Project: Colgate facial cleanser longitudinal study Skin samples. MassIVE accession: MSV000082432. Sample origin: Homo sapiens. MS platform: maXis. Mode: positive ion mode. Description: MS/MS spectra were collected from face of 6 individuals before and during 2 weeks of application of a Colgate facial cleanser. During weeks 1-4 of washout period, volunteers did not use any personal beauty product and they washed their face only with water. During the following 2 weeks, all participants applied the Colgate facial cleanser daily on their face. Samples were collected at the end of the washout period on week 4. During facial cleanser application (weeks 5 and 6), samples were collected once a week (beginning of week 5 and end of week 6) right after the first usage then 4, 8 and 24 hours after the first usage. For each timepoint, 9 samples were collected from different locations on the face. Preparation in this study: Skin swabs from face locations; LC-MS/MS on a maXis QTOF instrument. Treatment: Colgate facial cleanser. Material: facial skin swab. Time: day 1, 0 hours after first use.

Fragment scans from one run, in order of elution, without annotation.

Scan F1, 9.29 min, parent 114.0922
114.0923	1000
113.0938	140
114.3770	39

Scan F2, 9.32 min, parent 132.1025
132.1008	1000
86.0961	269

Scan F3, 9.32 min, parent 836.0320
281.2484	1000
836.0270	681
309.2810	519
807.9905	441
203.1274	419
117.0861	328
254.9368	272
292.2209	272
155.9668	247
215.1615	244
355.0675	238
833.6395	234
237.1510	231
159.1358	225
115.0757	213
175.1333	209
307.2543	209
99.0745	206
197.1559	206
245.9376	203
210.9198	197
432.9471	194

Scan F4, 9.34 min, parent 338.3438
338.3452	1000
212.2016	195
323.2216	179
203.1372	165
321.2030	157
175.1307	148
191.1862	129
271.1621	115
279.1254	104
283.1784	91
301.1827	91
86.0162	55
295.9792	30

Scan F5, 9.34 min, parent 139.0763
139.0766	1000
121.0992	92

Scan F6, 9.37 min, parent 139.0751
139.0767	1000
99.1220	47

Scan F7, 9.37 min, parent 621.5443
621.5421	1000
606.6182	268
393.9673	156
246.9252	129
373.9594	117
289.9367	114
322.3488	93
540.0080	92
340.3562	86
457.2051	78
267.2373	74
477.9875	74
247.9301	72
267.9497	72
331.9525	72
311.9561	71
329.9616	70
558.0015	70
206.7564	69
235.1380	69
265.9417	69
274.9374	65

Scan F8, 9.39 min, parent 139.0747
139.0749	1000
121.1016	197

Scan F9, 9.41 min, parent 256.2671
169.0859	1000
98.0660	917
111.0767	833
189.0917	750
212.2042	736
222.1559	472
99.0399	417
86.9660	222

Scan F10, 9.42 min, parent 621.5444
621.5430	1000
393.9742	164
478.0028	147
606.6133	139
456.0099	120
475.9939	110
540.0044	105
541.0020	105
331.9617	92
309.2803	86
289.9474	84
228.9192	81
290.9271	81
349.9618	80
619.3261	77
284.3056	76
291.9379	73
227.9250	72
340.3593	71
87.0433	70
117.0932	67
336.9449	67

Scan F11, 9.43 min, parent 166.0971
166.0984	1000
124.0894	327

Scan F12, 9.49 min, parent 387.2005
387.1991	1000
101.0612	332
127.0791	224
225.0448	182
111.0832	174
196.0991	162
339.3399	140
330.1051	120
343.2905	84
223.0649	81
365.2522	71
385.2533	59
368.1747	54

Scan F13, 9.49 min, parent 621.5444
621.5423	1000
540.0025	178
331.9547	138
393.9643	118
619.3782	93
606.6118	87
475.9946	81
247.9299	73
274.9276	73
245.9397	72
248.9258	65
284.2894	63
237.2459	60
249.9610	58
289.9495	58
340.3589	58
573.3633	56
223.1317	53
227.9309	53
413.9788	53
243.9342	53
339.2520	52

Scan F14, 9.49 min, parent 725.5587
725.5636	1000
663.4531	152
95.0896	102
723.6324	100
179.1049	95
664.4681	88
153.0903	86
622.2706	86
133.0816	84
551.3214	83
180.0879	78
281.2534	75
321.2530	74
359.0414	74
367.2294	73
387.2406	71
126.1033	68
223.0916	68
381.0782	68
279.2609	67
282.2106	66
559.3626	65

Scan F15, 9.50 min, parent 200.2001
200.2029	1000
141.1276	147
119.0853	94

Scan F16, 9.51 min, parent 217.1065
217.1045	1000
171.1024	182

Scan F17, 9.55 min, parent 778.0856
693.9909	1000
778.0872	470
736.0421	438
694.9922	147
561.9732	109
309.2789	75
311.2921	74
579.9932	61
449.9668	57
737.0574	57
337.9513	57
429.9689	56
695.9974	55
541.9736	51
233.1748	49
277.1800	47
675.9941	46
336.9203	45
179.1825	45
161.1138	44
185.1496	44
280.2403	44

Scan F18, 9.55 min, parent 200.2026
200.2038	1000
123.0854	224
85.0985	169

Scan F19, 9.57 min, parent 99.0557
99.0553	1000

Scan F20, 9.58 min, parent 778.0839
693.9888	1000
778.0922	304
736.0375	246
317.9362	136
297.9264	127
695.0063	121
542.9673	109
253.2181	101
225.9314	98
203.1337	84
758.5940	75
737.0676	74
429.9463	72
283.2633	70
363.1266	68
255.2271	65
561.9799	65
357.0739	64
189.1105	62
449.9534	62
269.9351	62
337.9426	61

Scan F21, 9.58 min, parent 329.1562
251.0066	1000
270.2729	869
211.1430	821
271.2325	798
111.0800	726
310.2143	547
251.2408	428
193.1230	405
98.8624	238
209.2082	238

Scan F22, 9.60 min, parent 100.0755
100.0771	1000
100.1125	404

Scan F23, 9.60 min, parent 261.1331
261.1303	1000
183.0882	253

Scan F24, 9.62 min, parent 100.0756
100.0763	1000
88.9818	131

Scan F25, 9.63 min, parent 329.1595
329.1576	1000
111.0475	208
263.8904	188
249.2221	179
201.1271	149
269.1381	120
292.2753	114
225.1702	107
225.1088	96
309.2371	92
197.0847	66
200.2241	44

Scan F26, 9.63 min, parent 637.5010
354.3359	1000
637.5030	499
250.2521	461
355.3408	303
264.2740	245
618.6131	206
619.6204	200
372.3400	83
278.2891	68
620.6222	67
356.3390	65
617.4649	64
339.1953	56
265.2637	52
269.2729	51
311.2899	50
239.1713	48
254.2522	48
369.2971	46
382.3546	45
95.0855	43
307.2659	41

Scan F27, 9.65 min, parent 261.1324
261.1292	1000
187.0947	373
185.0838	333
141.0888	299
165.1306	264
157.0911	239
184.0934	169
225.1703	99

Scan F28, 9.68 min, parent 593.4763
593.4699	1000
310.3217	129
327.3481	109
311.3118	101
107.0870	100
239.2341	97
199.1704	84
373.1066	84
261.2303	79
312.3339	72
339.3345	70
117.0875	67
211.2059	60
366.3607	60
266.9988	58
284.2936	58
343.3438	58
211.1304	57
355.0847	57
421.3867	56
216.0587	55
225.0332	55

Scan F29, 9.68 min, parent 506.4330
183.2127	1000
265.1916	580
503.2845	449
504.2843	431
447.4074	424
113.1309	402
255.2314	326
82.9927	315
125.1296	301
151.1059	250
342.0252	246
175.1521	235
173.1352	228
195.1254	221
503.3175	214
504.3830	196
85.0993	192
504.4317	181
487.4068	159
489.0540	149
391.1752	145
431.3674	91

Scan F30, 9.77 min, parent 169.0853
169.0891	1000
154.0210	198

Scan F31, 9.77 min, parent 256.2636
199.1667	1000
209.2150	948
109.0999	882
170.0248	750
227.1364	619
159.1177	461
237.1627	158

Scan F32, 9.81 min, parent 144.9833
144.9849	1000
121.9652	341
131.9599	144
105.9521	108
121.9993	92

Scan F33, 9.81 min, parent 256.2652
140.0818	1000
109.0646	672
113.0541	469
216.0339	297
215.1287	203

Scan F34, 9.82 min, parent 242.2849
242.2865	1000
195.0955	267
203.1046	236
201.0845	221
205.1263	178
220.8808	156
223.1328	120

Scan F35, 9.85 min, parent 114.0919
114.0916	1000
113.0715	119

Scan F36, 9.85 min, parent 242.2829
242.2817	1000
160.0742	128

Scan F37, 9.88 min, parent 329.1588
329.1587	1000
270.1768	171
313.2568	157
99.0453	153
283.1511	153
101.0609	123
251.1584	115
226.2098	97
311.2174	97
327.1587	85
227.1728	60
313.3721	30

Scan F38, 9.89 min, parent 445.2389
445.2402	1000
443.3404	236
177.0921	200
443.2730	158
429.3326	140
181.0813	115
288.0290	115
255.1616	113
86.0988	110
361.0402	104
170.9900	99
227.1254	92
295.1227	90
183.0946	88
389.1942	79
404.0798	59
387.2253	38

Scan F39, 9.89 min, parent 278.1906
219.1051	1000
179.0779	836
187.1474	806
221.0793	746
223.1009	687
260.0491	627
205.1019	597
149.0233	582
221.1535	328

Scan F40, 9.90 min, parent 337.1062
337.1040	1000
335.2217	77
335.1862	46
293.2510	34
277.1234	31
279.0854	28
321.3093	27
215.1220	25
282.2870	24
239.0937	23
193.0858	23
303.3088	21
297.1245	18
277.1862	16
276.0885	12

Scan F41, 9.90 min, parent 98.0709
98.0710	1000

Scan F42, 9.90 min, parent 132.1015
132.0998	1000
121.9684	386
86.0954	205

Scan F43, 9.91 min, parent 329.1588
329.1595	1000
181.0822	364
113.0607	254
282.1933	224
116.0788	221
271.1812	217
224.0624	198
327.1347	198
121.0146	177
327.2382	165
193.0927	162
148.9842	154
327.1702	77
139.8826	74

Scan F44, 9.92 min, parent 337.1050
337.1037	1000
205.8895	50
82.9495	47
193.0857	42
242.8693	32
335.2143	32
275.1180	10

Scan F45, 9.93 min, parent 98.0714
98.0724	1000
80.9355	199

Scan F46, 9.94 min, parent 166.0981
166.0993	1000
149.0848	135
109.0519	90
124.0946	82
107.0580	80
125.0847	58
148.0856	47

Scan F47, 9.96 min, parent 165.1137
165.1158	1000
124.0895	209
121.9744	127
153.9583	117
126.9741	113
143.9949	113
104.0320	48

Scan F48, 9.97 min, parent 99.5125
90.9482	1000
97.0085	654
92.0253	247
87.0036	206
88.0029	161

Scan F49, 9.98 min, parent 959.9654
959.9639	1000
957.9888	46
821.5692	35
421.3946	35
618.7346	30
678.7125	28
507.4941	26
581.4711	25
230.8921	23
879.8870	23
328.9645	23
484.0813	23
782.2559	22
534.2872	22
93.0693	21
527.0634	21
185.8675	20
337.1056	20
419.1573	20
858.4344	20
411.9655	20
618.3146	20

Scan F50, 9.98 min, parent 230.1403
230.1423	1000
183.9720	105
173.9090	75
181.9834	64
165.9605	63
121.9752	62
198.1312	57
189.1168	56
159.9669	51
201.0182	49
174.9901	47
217.0693	40
156.8901	36
190.9400	17
187.9712	15

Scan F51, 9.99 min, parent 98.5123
87.0045	1000
97.0095	227
90.9450	120
96.0085	91
88.9305	61
77.9966	59
88.9527	55
81.9371	49

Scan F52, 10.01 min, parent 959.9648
959.9663	1000
517.9457	38
743.2634	37
867.4072	36
957.9934	36
173.0930	32
271.0561	31
748.7192	31
318.8000	31
480.4839	30
365.8395	27
280.9348	26
283.1530	24
396.8648	23
334.1957	22
264.9155	21
892.4694	21
923.0356	21
546.0170	19
750.6141	19
254.9345	18
584.5856	18
